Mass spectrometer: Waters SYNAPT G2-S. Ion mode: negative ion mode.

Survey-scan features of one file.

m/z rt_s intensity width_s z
321.011 236 2.1e3 31 1
374.089 236 1.7e3 4 -
449.147 236 1.0e3 4 -
287.150 236 1.0e3 5 -
322.129 236 7.5e2 6 -
481.138 236 6.3e2 7 -
354.064 236 4.7e2 4 -
393.068 236 2.9e2 9 -
285.182 237 2.3e3 4 -
447.095 237 1.7e3 5 -
330.842 237 1.1e3 25 -
403.197 237 1.1e3 5 1
359.131 237 6.8e2 14 -
491.083 237 3.4e2 5 -
291.000 237 3.2e2 24 -
226.031 237 3.1e2 18 -
348.149 238 3.1e3 12 1
251.129 238 1.9e3 4 -
351.018 238 1.6e3 17 1
541.031 238 1.1e3 43 -
347.135 238 9.8e2 5 -
360.149 238 3.0e2 10 -
735.114 238 2.9e2 17 -
130.966 238 2.8e2 12 -
289.002 238 2.8e2 14 -
270.830 238 2.7e2 11 -
216.909 239 3.4e3 105 -
591.174 239 2.3e3 4 1
603.068 239 1.8e3 5 1
282.135 239 1.7e3 4 -
329.067 239 8.8e2 4 -
513.071 239 8.6e2 16 -
199.097 239 7.7e2 4 -
689.140 239 6.2e2 4 -
411.080 239 5.4e2 4 -
315.193 239 5.2e2 6 -
558.143 239 4.6e2 8 -
273.134 239 3.4e2 5 -
299.020 239 3.3e2 5 -
527.085 239 3.1e2 11 -
516.176 239 2.9e2 5 -
491.120 239 2.8e2 5 -
254.056 239 2.7e2 7 -
503.122 240 3.3e3 5 1
347.172 240 1.4e3 6 -
418.208 240 1.2e3 4 -
457.115 240 9.2e2 4 -
547.148 240 7.7e2 5 -
349.187 240 6.6e2 10 -
559.040 240 5.1e2 7 -
361.149 240 4.5e2 6 -
285.039 240 3.6e2 7 -
256.155 241 3.5e3 5 -
475.087 241 1.4e3 4 -
342.241 241 9.1e2 5 -
297.098 241 6.1e2 5 -
294.138 241 5.8e2 18 -
535.112 241 3.1e2 8 -
247.155 241 2.8e2 10 -
215.129 242 1.2e3 4 -
167.071 242 9.9e2 4 -
637.142 242 9.1e2 20 1
593.189 242 8.1e2 7 -
240.124 242 5.9e2 6 -
473.075 242 4.5e2 5 -
286.167 242 3.9e2 5 -
497.077 242 3.2e2 26 -
273.171 242 2.8e2 10 -
295.130 242 2.7e2 5 -
465.198 244 2.8e3 5 1
373.151 244 1.8e3 5 -
329.028 244 1.1e3 6 -
276.088 244 1.0e3 5 -
447.131 244 1.0e3 6 -
287.187 244 8.2e2 6 -
287.022 244 3.7e2 8 -
255.160 244 3.5e2 16 -
542.035 244 3.5e2 21 -
456.809 244 3.0e2 15 -
170.082 245 3.2e3 5 -
169.087 245 2.5e3 6 -
307.048 245 2.1e3 6 -
323.013 245 2.0e3 7 1
218.085 245 1.1e3 3 -
225.055 245 1.1e3 8 -
337.979 245 8.5e2 4 1
271.050 245 8.0e2 11 -
461.110 245 7.3e2 7 -
143.107 245 6.8e2 6 -
291.091 245 6.7e2 34 -
123.081 245 6.6e2 4 -
420.980 245 6.4e2 6 -
413.151 245 6.0e2 5 -
116.928 245 4.9e2 22 -
435.130 245 4.3e2 8 -
577.159 245 4.1e2 6 -
442.963 245 3.9e2 6 -
322.134 245 2.7e2 12 -
321.156 246 1.4e3 7 -
357.074 246 9.5e2 5 -
427.197 246 5.8e2 8 -
207.012 246 4.6e2 29 -
319.140 246 4.4e2 9 -
352.017 246 3.6e2 8 -
385.151 246 3.1e2 11 -
391.149 246 2.8e2 22 -
683.258 247 3.8e3 4 1
195.114 247 3.3e3 5 -
242.140 247 2.4e3 4 1
175.025 247 2.0e3 5 -
113.024 247 1.8e3 5 -
185.118 247 1.7e3 11 -
363.106 247 1.3e3 5 1
401.182 247 1.3e3 5 -
165.092 247 1.1e3 4 -
409.111 247 9.9e2 4 -
581.024 247 7.3e2 4 -
551.211 247 6.9e2 5 -
439.093 247 6.5e2 6 -
164.084 247 5.0e2 4 -
123.118 247 4.7e2 4 -
259.156 247 3.6e2 3 -
323.077 247 3.5e2 5 -
483.055 247 3.4e2 11 -
337.043 247 2.9e2 9 -
421.152 247 2.9e2 6 -
362.086 247 2.8e2 7 -
605.117 248 9.9e2 3 -
347.135 248 9.6e2 5 1
583.137 248 9.5e2 5 1
311.114 248 7.9e2 5 -
507.148 248 5.1e2 5 -
417.214 248 5.1e2 18 -
575.008 248 4.7e2 6 -
425.183 248 3.7e2 10 -
415.198 248 3.5e2 7 -
390.152 248 2.7e2 10 -
194.927 249 8.0e2 71 -
228.124 249 5.3e2 12 -
477.103 249 4.8e2 4 -
352.003 249 3.7e2 13 -
358.841 249 3.6e2 22 -
607.125 249 3.5e2 7 -
332.839 249 2.9e2 19 -
184.098 250 1.8e3 5 -
418.209 250 1.4e3 6 1
429.215 250 5.6e2 6 -
241.051 250 4.5e2 28 -
353.034 250 4.1e2 21 -
543.044 250 3.7e2 26 -
399.165 250 3.5e2 5 -
305.124 251 8.6e2 5 -
196.097 251 5.7e2 10 -
383.173 251 5.0e2 13 -
375.164 251 4.1e2 5 -
337.039 251 4.0e2 7 -
491.084 251 3.9e2 9 -
479.085 251 3.0e2 6 -
266.104 252 1.4e3 5 -
239.129 252 7.7e2 4 -
206.028 252 6.0e2 6 -
199.097 252 5.5e2 6 -
345.154 252 5.0e2 6 -
425.078 252 4.7e2 8 -
255.124 252 4.6e2 5 -
429.178 252 2.9e2 17 -
489.141 253 4.1e3 5 1
263.129 253 3.9e3 6 1
219.139 253 1.5e3 5 -
346.133 253 1.3e3 21 -
139.077 253 1.3e3 5 -
201.113 253 7.9e2 6 -
405.216 253 5.2e2 5 -
196.886 253 4.3e2 14 -
248.899 253 3.0e2 9 -
214.109 255 2.1e3 5 -
334.058 255 1.0e3 5 -
695.174 255 2.8e2 8 -
361.187 256 4.6e3 5 1
173.082 256 1.3e3 5 -
251.129 256 9.4e2 3 -
481.137 256 3.9e2 6 -
449.205 256 3.0e2 7 -
186.929 256 2.7e2 23 -
129.092 256 2.7e2 6 -
371.172 257 1.3e3 4 -
243.124 257 8.7e2 5 -
428.193 257 5.8e2 4 -
397.153 257 2.8e2 9 -
487.112 257 2.6e2 7 -
389.146 258 2.2e3 5 -
194.082 258 2.1e3 4 -
236.084 258 1.5e3 11 1
593.061 258 1.3e3 4 -
184.097 258 1.1e3 8 -
314.061 258 5.2e2 11 -
347.170 258 4.0e2 6 -
213.114 258 3.4e2 6 -
473.109 258 3.3e2 5 -
509.096 258 3.1e2 4 -
750.983 258 3.0e2 5 -
468.953 258 2.7e2 19 -
653.015 258 2.6e2 5 -
311.056 259 3.3e3 4 1
268.038 259 1.3e3 6 -
137.024 259 9.5e2 9 -
268.156 259 9.1e2 6 -
637.051 259 7.6e2 3 -
337.035 259 5.2e2 5 -
335.056 259 4.8e2 3 -
359.171 259 4.2e2 6 -
756.998 259 2.8e2 4 -
349.188 259 2.7e2 5 -
463.124 259 2.7e2 5 -
903.295 260 2.4e3 4 -
361.150 260 2.4e3 5 -
771.382 260 2.0e3 3 -
171.102 260 1.9e3 4 -
453.175 260 1.7e3 5 1
254.140 260 1.4e3 8 1
522.202 260 9.3e2 9 1
607.132 260 5.1e2 34 -
304.048 260 3.3e2 6 -
505.137 261 4.7e3 5 1
483.155 261 1.8e3 5 1
433.115 261 1.6e3 5 1
154.022 261 1.4e3 51 -
431.194 261 6.7e2 7 -
153.092 261 6.6e2 5 -
515.144 261 4.2e2 4 -
521.108 261 4.0e2 5 -
619.068 261 4.0e2 4 -
625.086 261 3.9e2 5 -
387.167 262 1.0e3 4 -
243.081 262 9.6e2 5 -
485.115 262 4.2e2 4 -
363.031 262 3.4e2 4 -
380.016 262 2.7e2 11 -
345.120 263 3.7e3 5 -
135.008 263 1.8e3 46 -
277.130 263 1.3e3 5 -
232.876 263 7.3e2 26 -
335.007 263 6.9e2 5 -
193.035 263 5.6e2 6 -
113.024 263 4.4e2 9 -
280.072 263 4.3e2 6 -
527.048 263 4.2e2 17 -
277.166 263 4.2e2 7 -
248.901 263 2.9e2 10 -
270.135 264 3.7e3 6 1
109.029 264 2.8e3 50 1
385.151 264 2.3e3 6 1
284.151 264 1.3e3 5 -
155.107 264 1.1e3 4 -
199.097 264 1.0e3 6 -
347.136 264 7.4e2 7 -
309.063 264 6.9e2 5 -
351.008 264 6.3e2 13 -
254.857 264 6.3e2 26 -
405.175 264 6.0e2 8 1
483.118 264 3.6e2 5 -
399.131 264 3.3e2 14 -
514.076 264 3.0e2 34 -
280.120 264 2.7e2 7 -
321.156 266 2.2e3 6 -
459.095 266 1.4e3 6 1
485.168 266 1.3e3 5 1
186.113 266 2.8e2 7 -
449.110 267 1.9e3 5 -
245.140 267 6.0e2 10 -
265.145 267 4.9e2 7 -
327.107 267 4.8e2 5 -
273.077 267 4.3e2 5 -
306.138 267 4.1e2 5 -
529.134 267 4.0e2 6 -
393.075 267 3.9e2 17 -
336.010 267 3.5e2 10 -
489.071 267 3.5e2 9 -
271.054 267 2.7e2 9 -
332.838 267 2.7e2 9 -
223.099 268 4.2e2 8 -
373.187 268 3.4e2 8 -
256.154 268 3.0e2 16 -
435.224 269 2.0e3 5 1
433.209 269 9.3e2 7 -
656.299 269 8.7e2 6 2
254.103 269 8.1e2 4 -
633.297 269 5.8e2 4 -
463.090 269 2.9e2 17 -
203.129 270 2.6e3 5 -
379.014 270 1.3e3 17 1
185.118 270 1.1e3 5 -
230.140 270 1.0e3 4 -
425.146 270 7.9e2 6 -
373.150 270 7.6e2 5 -
283.120 270 6.9e2 4 -
285.171 270 6.8e2 4 -
150.056 270 5.3e2 4 -
349.202 270 4.4e2 4 -
323.081 270 3.7e2 6 -
299.187 270 2.8e2 11 -
380.175 271 1.6e3 10 -
237.125 271 7.6e2 5 -
241.144 271 6.5e2 7 -
399.085 271 5.7e2 4 -
231.124 271 5.4e2 10 -
248.990 271 4.6e2 20 -
273.170 272 9.7e2 7 -
177.001 272 8.5e2 5 -
337.128 272 4.9e2 4 -
358.841 272 3.4e2 13 -
418.211 272 3.4e2 9 -
405.179 272 3.2e2 5 -
155.025 272 2.9e2 14 -
447.131 273 4.5e3 4 1
336.143 273 2.7e3 7 -
155.108 273 1.2e3 6 -
234.974 273 1.1e3 21 -
201.113 273 5.8e2 10 -
419.035 273 4.5e2 4 -
271.159 273 4.2e2 6 -
691.192 273 3.8e2 12 1
299.056 273 3.2e2 30 -
387.167 274 3.1e3 6 1
198.113 274 2.9e3 6 1
560.303 274 1.7e3 3 -
368.080 274 1.4e3 7 -
473.074 274 1.3e3 6 1
502.038 274 1.1e3 6 -
404.078 274 1.0e3 3 -
508.055 274 8.8e2 6 -
398.113 274 7.7e2 4 -
450.077 274 7.2e2 4 -
433.115 274 5.8e2 5 -
508.224 274 4.1e2 18 -
244.127 274 3.1e2 6 -
206.155 274 3.1e2 5 -
509.225 274 2.7e2 6 -
477.259 275 2.4e3 4 -
551.271 275 1.0e3 5 -
403.161 275 8.5e2 5 -
171.103 275 5.6e2 4 -
336.859 275 4.8e2 16 -
260.991 275 4.8e2 13 -
637.143 275 3.4e2 16 -
507.116 275 3.3e2 5 -
285.042 275 2.9e2 7 -
429.177 275 2.7e2 14 -
431.194 277 1.9e3 6 1
383.172 277 1.7e3 5 -
505.101 277 1.7e3 5 -
329.067 277 7.7e2 6 -
319.141 277 7.0e2 5 -
345.156 277 4.6e2 11 -
142.123 278 2.8e3 5 -
435.224 278 2.2e3 5 1
243.124 278 1.5e3 10 -
254.101 278 1.4e3 7 -
286.039 278 1.3e3 5 -
419.996 278 9.9e2 3 -
316.072 278 9.6e2 5 -
336.994 278 7.1e2 5 -
352.824 278 4.2e2 22 -
265.107 278 2.7e2 9 -
368.034 279 8.3e2 5 -
295.130 279 6.8e2 4 -
695.177 279 6.0e2 11 1
393.072 279 4.6e2 39 -
396.168 279 3.5e2 4 -
313.165 279 2.9e2 21 -
255.066 280 2.8e3 20 -
254.140 280 2.0e3 5 -
515.088 280 8.4e2 13 1
465.197 280 5.1e2 4 -
285.171 281 8.8e2 5 -
433.208 281 8.7e2 8 1
405.214 281 3.2e2 4 -
267.160 282 4.6e3 5 -
419.100 282 1.5e3 4 1
165.092 282 4.8e2 5 -
286.167 282 3.2e2 4 -
263.129 283 3.9e3 5 1
563.179 283 1.5e3 4 -
219.139 283 1.3e3 5 -
337.019 283 7.1e2 15 -
256.070 283 5.2e2 17 -
612.199 283 3.3e2 8 1
383.083 283 2.7e2 5 -
514.236 284 1.7e3 9 -
243.103 284 1.6e3 4 -
282.135 284 1.1e3 6 -
247.058 284 1.0e3 4 -
389.146 284 9.1e2 6 -
381.064 284 6.0e2 6 -
137.097 284 5.2e2 5 -
329.102 284 4.9e2 4 -
181.087 284 4.6e2 4 -
228.078 284 3.7e2 4 -
450.792 284 3.2e2 12 -
361.151 285 3.0e3 5 -
